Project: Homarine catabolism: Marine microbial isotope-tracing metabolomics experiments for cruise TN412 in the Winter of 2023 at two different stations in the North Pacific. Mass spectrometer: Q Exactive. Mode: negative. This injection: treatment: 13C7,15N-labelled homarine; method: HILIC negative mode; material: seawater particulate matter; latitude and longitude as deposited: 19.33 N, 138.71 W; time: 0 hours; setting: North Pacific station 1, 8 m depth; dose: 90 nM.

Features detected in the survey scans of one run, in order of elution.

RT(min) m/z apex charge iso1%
19.69 201.089 4.5e4 - -
19.71 76.987 4.4e5 - -
19.71 121.040 4.2e5 1 10
19.71 119.024 3.6e5 - -
19.71 113.035 1.9e5 - -
19.71 119.060 1.9e5 - -
19.71 139.050 1.8e5 - -
19.71 117.020 1.8e5 - -
19.71 160.062 1.3e5 - -
19.71 158.072 1.2e5 - -
19.71 158.035 1.2e5 - -
19.71 225.089 1.1e5 - -
19.71 144.019 5.1e4 - -
19.71 215.094 4.7e4 - -
19.71 149.082 4.7e4 - -
19.71 105.032 4.7e4 - -
19.71 180.957 4.6e4 - -
19.71 108.027 4.4e4 - -
19.72 125.035 3.3e5 - -
19.72 138.030 1.9e5 - -
19.72 168.041 7.0e4 - -
19.72 69.016 5.1e4 - -
19.72 80.024 4.7e4 - -
19.72 189.041 4.6e4 - -
19.72 211.062 4.5e4 - -
19.74 158.046 1.3e5 - -
19.74 197.083 6.3e4 - -
19.74 230.068 5.0e4 - -
19.74 129.045 5.0e4 - -
19.74 131.060 4.6e4 - -
19.75 89.023 7.7e4 - -
19.75 172.070 4.4e4 - -
19.77 61.017 2.0e5 - -
19.80 118.004 9.6e4 - -
19.80 192.077 6.7e4 - -
19.80 99.055 6.2e4 - -
19.80 153.066 5.7e4 - -
19.80 64.005 5.0e4 - -
19.80 311.398 5.0e4 - -
19.80 103.029 4.6e4 - -
19.81 157.051 4.9e5 - -
19.81 108.019 4.5e5 - -
19.81 116.024 3.6e5 - -
19.81 111.055 3.5e5 - -
19.81 144.056 2.9e5 - -
19.81 89.013 2.9e5 - -
19.81 146.071 2.5e5 - -
19.81 173.083 2.3e5 - -
19.81 96.056 2.2e5 - -
19.81 94.029 2.2e5 - -
19.81 201.078 1.9e5 - -
19.81 123.019 1.8e5 - -
19.81 96.008 1.6e5 - -
19.81 216.089 1.6e5 - -
19.81 184.062 1.5e5 - -
19.81 151.062 1.2e5 - -
19.81 135.067 1.2e5 - -
19.81 143.035 1.2e5 - -
19.81 174.078 1.2e5 - -
19.81 183.067 1.1e5 - -
19.81 204.089 9.7e4 - -
19.81 241.084 9.6e4 - -
19.81 242.105 7.8e4 - -
19.81 211.073 7.7e4 - -
19.81 124.039 7.3e4 - -
19.81 182.056 6.5e4 - -
19.81 164.057 6.4e4 - -
19.81 108.032 5.7e4 - -
19.81 180.041 5.2e4 - -
19.81 187.073 5.1e4 - -
19.81 117.091 4.5e4 - -
19.83 149.071 7.0e4 - -
19.83 141.066 6.8e4 - -
19.83 239.105 6.3e4 - -
19.83 223.073 4.4e4 - -
19.86 190.974 4.1e5 - -
19.86 61.004 7.4e4 - -
19.86 151.039 5.0e4 - -
19.88 108.019 3.8e5 - -
19.88 76.990 3.7e5 - -
19.88 310.898 5.9e4 - -
19.88 173.977 4.4e4 - -
19.89 206.952 1.1e5 - -
19.91 157.011 5.0e4 - -
19.92 141.001 1.1e5 - -
19.92 169.051 1.1e5 - -
19.92 188.094 8.4e4 - -
19.92 218.104 8.0e4 - -
19.92 246.100 5.8e4 - -
19.92 160.070 5.0e4 - -
19.92 215.009 4.5e4 - -
19.94 214.081 1.7e5 - -
19.95 117.020 1.6e5 - -
19.95 176.057 1.2e5 - -
19.95 172.051 1.1e5 - -
19.95 243.100 9.1e4 - -
19.95 178.073 7.2e4 - -
19.95 201.089 6.3e4 - -
19.95 115.050 6.3e4 - -
19.95 182.047 5.1e4 - -
